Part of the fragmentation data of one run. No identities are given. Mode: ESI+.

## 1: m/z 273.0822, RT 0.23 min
- High [above 30% of base peak]: 173.0297 / 161.0293 / 143.0185 / 155.0199 / 203.0414
- Mid [5-30%]: 185.0286 / 175.0285 / 97.0267 / 163.0261 / 162.0309 / 145.0166 / 119.0198 / 131.0163 / 145.0331 / 174.0301 / 221.0488 / 191.0406 / 144.0182 / 149.0291 / 113.0074 / 137.0275 / 157.0322 / 127.0347 / 183.0524 / 138.0305 / 205.0388 / 263.0588 / 147.0364 / 167.0188 / 186.0304 / 132.0207 / 85.0276 / 120.0210 / 245.0487 / 114.0240
- Low [below 5%]: 135.0335

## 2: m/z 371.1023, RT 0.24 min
- High [above 30% of base peak]: 192.0558 / 183.0503 / 191.0396 / 200.0442
- Mid [5-30%]: 173.0305 / 161.0304 / 147.0397 / 127.0378 / 193.0572 / 162.0445 / 203.0409 / 174.0446 / 185.0296 / 155.0241 / 153.0386 / 219.0184 / 221.0509 / 138.0332 / 145.0471 / 189.0074 / 184.0505 / 177.0081 / 182.0342 / 143.0191 / 158.9967 / 263.0611 / 170.0338 / 245.0509 / 279.0411 / 146.0224 / 281.0707 / 144.0336 / 249.0280 / 156.0434 / 165.0388 / 85.0280

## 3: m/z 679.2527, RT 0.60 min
- High [above 30% of base peak]: 365.1359 / 337.1054
- Mid [5-30%]: 366.1393 / 338.1064
- Low [below 5%]: 367.1419 / 339.1134

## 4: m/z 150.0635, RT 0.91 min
- High [above 30% of base peak]: 105.0347
- Mid [5-30%]: 95.0480 / 77.0376 / 106.0372
- Low [below 5%]: 60.9864

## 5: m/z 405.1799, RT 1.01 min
- High [above 30% of base peak]: 217.0764 / 245.0706 / 199.0648 / 263.0795 / 235.0864
- Mid [5-30%]: 227.0603 / 341.1632 / 218.0804 / 181.0551 / 149.0611
- Low [below 5%]: 105.0305 / 264.0861 / 246.0764 / 236.0877

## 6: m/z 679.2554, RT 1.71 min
- High [above 30% of base peak]: 365.1371 / 337.1052
- Mid [5-30%]: 366.1390 / 338.1081
- Low [below 5%]: 367.1435 / 339.1128

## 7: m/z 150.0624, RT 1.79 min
- High [above 30% of base peak]: 105.0354
- Mid [5-30%]: 95.0486 / 106.0385 / 77.0382 / 99.0007 / 96.0506
- Low [below 5%]: 105.0109

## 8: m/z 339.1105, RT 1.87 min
- High [above 30% of base peak]: 337.1045
- Mid [5-30%]: 163.0767 / 105.0338 / 149.0572 / 337.0500 / 215.0254 / 261.0240

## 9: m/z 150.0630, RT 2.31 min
- High [above 30% of base peak]: 105.0372 / 95.0492
- Mid [5-30%]: 77.0389
- Low [below 5%]: 106.0370

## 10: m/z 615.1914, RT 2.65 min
- High [above 30% of base peak]: 337.1066
- Mid [5-30%]: 338.1103 / 301.0735
- Low [below 5%]: 339.1159

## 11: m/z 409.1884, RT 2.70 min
- High [above 30% of base peak]: 409.1871
- Mid [5-30%]: 391.1981 / 407.1956
- Low [below 5%]: 223.0905 / 323.1133 / 392.2027 / 158.9969 / 149.0612

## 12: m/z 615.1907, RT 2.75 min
- High [above 30% of base peak]: 337.1055
- Mid [5-30%]: 338.1085 / 301.0777
- Low [below 5%]: 339.1137 / 299.1442 / 409.1798 / 325.1656 / 365.1477

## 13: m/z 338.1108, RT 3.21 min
- High [above 30% of base peak]: 338.1113
- Mid [5-30%]: 217.0797

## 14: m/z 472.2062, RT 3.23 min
- High [above 30% of base peak]: 472.2061 / 454.1959
- Mid [5-30%]: 455.2026 / 171.0936 / 390.2354
- Low [below 5%]: 426.2010 / 408.2477 / 456.1934 / 275.0839 / 181.0497 / 158.0817 / 265.1456 / 469.2348 / 149.0578 / 267.1600 / 247.0903 / 239.1351 / 229.0784 / 151.0400 / 409.2369 / 157.0770 / 240.1624 / 172.0983 / 391.2289 / 331.1087 / 197.1143 / 293.0970 / 251.1281 / 363.2432 / 383.1032 / 140.0730

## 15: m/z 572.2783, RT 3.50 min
- High [above 30% of base peak]: 167.0725
- Mid [5-30%]: 263.0831 / 193.0890 / 151.0394 / 387.1843 / 415.1689 / 405.1943 / 355.1599 / 337.1087 / 168.0761 / 163.0769 / 245.0742 / 181.0879 / 233.1251 / 237.1147
- Low [below 5%]: 338.1129 / 169.0529 / 179.0724 / 381.1877 / 177.0928 / 323.1332 / 151.0786 / 365.1420 / 201.0947 / 161.0605 / 307.1611 / 227.0645 / 388.1884 / 261.1077 / 211.0990 / 182.0907 / 251.1299 / 406.1981 / 164.0816 / 341.1642 / 479.1617

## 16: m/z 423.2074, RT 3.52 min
- High [above 30% of base peak]: 167.0727
- Mid [5-30%]: 233.0803 / 383.1700 / 168.0761 / 423.2089 / 251.0905 / 421.1891 / 193.0888 / 161.0607 / 163.0759 / 384.1735
- Low [below 5%]: 355.1726 / 249.0951 / 233.1172 / 133.0659 / 145.0652 / 337.1671 / 173.0604 / 131.0499 / 223.0926 / 123.0464 / 234.0850 / 323.1298 / 401.1837 / 235.1348 / 181.0903 / 201.0943 / 107.0510 / 175.0788 / 235.1117 / 125.0968 / 219.1030 / 151.0761 / 373.1860 / 231.0857 / 405.1866

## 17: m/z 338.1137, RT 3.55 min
- High [above 30% of base peak]: 338.1147 / 267.1596 / 263.0826 / 123.0816 / 137.0580 / 163.0744 / 149.0638

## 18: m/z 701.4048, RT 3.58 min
- High [above 30% of base peak]: 701.4036
- Mid [5-30%]: 511.2280 / 401.0831 / 513.2350 / 181.0533 / 415.1730 / 341.1286 / 137.0592 / 365.1423
- Low [below 5%]: 338.1074 / 429.1499 / 512.2310 / 391.1814 / 337.1082 / 459.1779 / 261.0469 / 345.1310 / 431.1599 / 205.0527 / 514.2523 / 263.0835 / 323.1181

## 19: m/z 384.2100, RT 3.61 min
- High [above 30% of base peak]: 384.2126
- Mid [5-30%]: 382.2032 / 245.0675 / 381.7088 / 381.2001 / 89.0628 / 365.1993 / 218.0983 / 107.0881 / 181.0505 / 277.0992 / 149.0961 / 133.0853

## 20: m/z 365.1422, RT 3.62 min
- High [above 30% of base peak]: 363.1970 / 345.1859
- Mid [5-30%]: 365.1443 / 233.0961 / 346.1899
- Low [below 5%]: 219.0806 / 220.0860 / 349.2043 / 153.0517 / 105.0368 / 167.0746 / 347.1967 / 234.1022 / 363.1167 / 191.0829 / 289.1594 / 247.1113 / 123.0839

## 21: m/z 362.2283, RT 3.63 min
- High [above 30% of base peak]: 345.1866 / 163.0772 / 233.0958 / 105.0355
- Mid [5-30%]: 346.1891 / 167.0724 / 123.0830 / 205.0710 / 164.0802 / 205.0383 / 153.0505

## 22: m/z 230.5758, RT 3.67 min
- High [above 30% of base peak]: 105.0350 / 215.0266 / 197.0154 / 149.0616 / 179.0049
- Mid [5-30%]: 160.9940 / 150.0647 / 95.0498 / 106.0381 / 216.0300 / 198.0195 / 163.0314 / 77.0391
- Low [below 5%]: 181.0428 / 119.0024 / 180.0097 / 117.0024 / 145.0219 / 56.9662 / 100.9923 / 137.0163

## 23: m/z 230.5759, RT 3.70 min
- High [above 30% of base peak]: 105.0350 / 215.0266 / 197.0154 / 149.0617 / 179.0049
- Mid [5-30%]: 160.9935 / 106.0386 / 95.0497 / 150.0651 / 216.0309 / 163.0312 / 77.0388
- Low [below 5%]: 198.0187 / 117.0017 / 145.0196 / 180.0089 / 100.9930 / 181.0401 / 119.0021 / 219.0199 / 56.9654 / 137.0151 / 184.0069 / 161.9979

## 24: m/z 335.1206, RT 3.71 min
- High [above 30% of base peak]: 230.0738 / 105.0348 / 215.0266 / 285.0688 / 197.0159 / 267.0593
- Mid [5-30%]: 149.0622 / 179.0045 / 163.0306 / 181.0416 / 207.0580 / 160.9939 / 145.0192 / 225.0693 / 249.0467 / 106.0372 / 286.0715
- Low [below 5%]: 231.0751 / 216.0312 / 268.0614 / 150.0655 / 95.0498 / 198.0205 / 233.0378 / 232.0712 / 119.0003 / 241.0406 / 180.0072

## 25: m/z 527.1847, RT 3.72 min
- High [above 30% of base peak]: 181.0526
- Mid [5-30%]: 185.0842 / 182.0559 / 153.0570 / 325.0969
- Low [below 5%]: 199.0633 / 155.0728 / 154.0625 / 140.0485 / 186.0872 / 343.1089

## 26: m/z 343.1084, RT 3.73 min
- High [above 30% of base peak]: 181.0526 / 105.0349 / 163.0774
- Mid [5-30%]: 149.0621 / 239.0037 / 182.0563 / 283.0302 / 153.0588 / 140.0483 / 164.0800
- Low [below 5%]: 265.0160 / 125.0988 / 95.0498 / 150.9865 / 285.0696 / 155.0765 / 238.0608 / 150.0694 / 197.0197 / 195.0142 / 171.0687 / 215.0282 / 177.0031 / 199.0629 / 125.0625 / 267.0640 / 149.0988 / 305.2242 / 81.0335

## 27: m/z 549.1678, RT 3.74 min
- High [above 30% of base peak]: 337.1108
- Mid [5-30%]: 338.1139 / 549.1659 / 233.0821
- Low [below 5%]: 181.0541 / 339.1172

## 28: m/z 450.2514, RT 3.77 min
- High [above 30% of base peak]: 450.2502
- Mid [5-30%]: 447.2404 / 133.0880 / 447.7412 / 448.2481 / 105.0342 / 425.2388 / 89.0591 / 177.1144 / 149.0607 / 277.1060 / 230.0742
- Low [below 5%]: 233.0831 / 215.0291 / 151.0440 / 285.0658 / 161.0638 / 433.2200 / 111.0819 / 249.1237

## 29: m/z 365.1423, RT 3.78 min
- High [above 30% of base peak]: 365.1440 / 349.2044 / 105.0347 / 251.1293 / 363.1854
- Mid [5-30%]: 285.0657 / 149.0645 / 181.0865 / 215.0243 / 135.0836 / 125.0995 / 181.0490 / 197.0248 / 233.0860 / 305.1429 / 183.1071 / 151.0496 / 309.1776 / 350.2021

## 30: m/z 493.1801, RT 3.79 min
- High [above 30% of base peak]: 301.1013 / 151.0409 / 285.0700 / 319.1115
- Mid [5-30%]: 267.0586 / 283.0913 / 302.1050 / 215.0263 / 303.0366 / 197.0156 / 181.0546 / 281.1740 / 185.0834 / 273.1086 / 284.0935 / 233.0846 / 283.1537 / 281.1447 / 320.1185
- Low [below 5%]: 169.0560 / 179.0008 / 249.0481 / 257.1093 / 263.0823 / 239.1010 / 303.0945 / 153.0565 / 295.0828 / 388.1210 / 279.1394 / 491.2315 / 305.0962 / 275.1215 / 245.0791 / 255.0983 / 283.0327

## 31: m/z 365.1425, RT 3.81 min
- High [above 30% of base peak]: 365.1437 / 251.1294 / 215.0261 / 349.2052
- Mid [5-30%]: 197.0158 / 293.1411 / 363.1836 / 309.1723 / 233.1206 / 347.1899 / 291.1675 / 229.0792 / 247.0867 / 285.0705 / 105.0329 / 267.0580 / 216.0284 / 249.1513 / 179.0051 / 167.0748 / 181.0538 / 243.1067 / 183.1079 / 149.0643 / 252.1297 / 307.1880

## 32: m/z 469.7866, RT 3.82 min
- High [above 30% of base peak]: 133.0869 / 467.2651 / 177.1148 / 89.0601 / 468.2693
- Mid [5-30%]: 144.0797 / 233.0842 / 447.7375 / 261.1134 / 124.0851 / 215.0258 / 449.2548 / 165.0887 / 285.0738 / 447.2468 / 102.0688 / 151.0454 / 105.0356 / 257.1098 / 261.0639

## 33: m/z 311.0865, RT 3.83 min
- High [above 30% of base peak]: 156.0794 / 156.0141 / 108.0452
- Mid [5-30%]: 311.0860 / 92.0504 / 245.1081 / 149.0613 / 154.0646 / 173.0614 / 218.0271 / 155.0704 / 157.0816
- Low [below 5%]: 230.0842 / 105.0341 / 141.0540 / 127.0519 / 109.0476 / 125.0603 / 110.0614 / 151.0432 / 209.0723

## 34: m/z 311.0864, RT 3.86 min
- High [above 30% of base peak]: 156.0791 / 156.0139 / 108.0456
- Mid [5-30%]: 311.0864 / 92.0501 / 154.0640 / 245.1077 / 155.0711 / 173.0605 / 149.0624 / 218.0267 / 157.0811 / 230.0842
- Low [below 5%]: 105.0353 / 141.0547 / 127.0528 / 157.0164 / 93.0545 / 110.0610 / 125.0604 / 109.0501 / 211.0792

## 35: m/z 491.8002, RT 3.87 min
- High [above 30% of base peak]: 133.0883 / 177.1147
- Mid [5-30%]: 301.0987 / 89.0602 / 166.0915 / 281.1726 / 303.1476 / 277.0991 / 144.0799 / 233.0796 / 489.2751 / 285.0736 / 221.1452 / 283.1535 / 475.2332

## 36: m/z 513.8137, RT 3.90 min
- High [above 30% of base peak]: 133.0873 / 89.0603 / 177.1160 / 305.1392
- Mid [5-30%]: 144.0793 / 221.1431 / 233.0848 / 303.1318 / 240.1172 / 124.0815 / 511.2791 / 166.0952 / 188.1058 / 512.2720 / 181.0530 / 134.0893 / 218.1064 / 491.2747 / 102.0669 / 207.0660 / 479.2514 / 149.0592 / 113.0592 / 277.1082 / 262.1273

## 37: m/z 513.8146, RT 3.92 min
- High [above 30% of base peak]: 133.0879 / 177.1160 / 305.1411
- Mid [5-30%]: 144.0798 / 89.0609 / 102.0699 / 124.0843 / 166.0903 / 221.1417 / 306.1500 / 511.2957 / 155.1010 / 233.0807 / 283.0867 / 149.0657 / 135.1201 / 303.0265

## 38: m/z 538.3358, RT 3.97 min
- High [above 30% of base peak]: 133.0874 / 89.0602 / 535.2964 / 337.1124 / 177.1144 / 325.1293 / 102.0678
- Mid [5-30%]: 124.0821 / 277.1019 / 536.3091 / 144.0811 / 535.7951 / 166.0941 / 259.0906 / 261.1112 / 155.1026 / 535.2208 / 146.0964 / 90.0648 / 221.1398 / 331.1736 / 338.1157 / 151.0426 / 283.0970

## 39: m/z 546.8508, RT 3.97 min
- High [above 30% of base peak]: 337.1111
- Mid [5-30%]: 338.1139 / 233.0827 / 133.0876 / 89.0604 / 177.1152
- Low [below 5%]: 181.0527 / 545.2974 / 102.0690 / 144.0797 / 339.1201 / 124.0825 / 335.1902

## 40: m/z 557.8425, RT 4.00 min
- High [above 30% of base peak]: 133.0885 / 89.0604 / 177.1152
- Mid [5-30%]: 277.1004 / 337.1152 / 151.0424 / 144.0800 / 149.0622 / 166.0940 / 221.1411 / 102.0697 / 259.0887 / 233.0851 / 155.1019 / 555.1886 / 333.1790 / 351.1638 / 80.0555 / 349.1766 / 555.2589 / 278.1082 / 124.0797 / 146.1010 / 131.0742 / 391.2095 / 371.0835 / 349.2055 / 241.0805 / 218.1060 / 295.0925 / 313.0791 / 345.1440 / 351.2229

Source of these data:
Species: Homo sapiens
Acquired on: maXis
Preparation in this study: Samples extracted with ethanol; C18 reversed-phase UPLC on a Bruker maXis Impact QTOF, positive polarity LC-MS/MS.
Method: C18 RP-UPLC maXis Impact positive mode
Material: skin swab
Clinical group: healthy late preterm infant
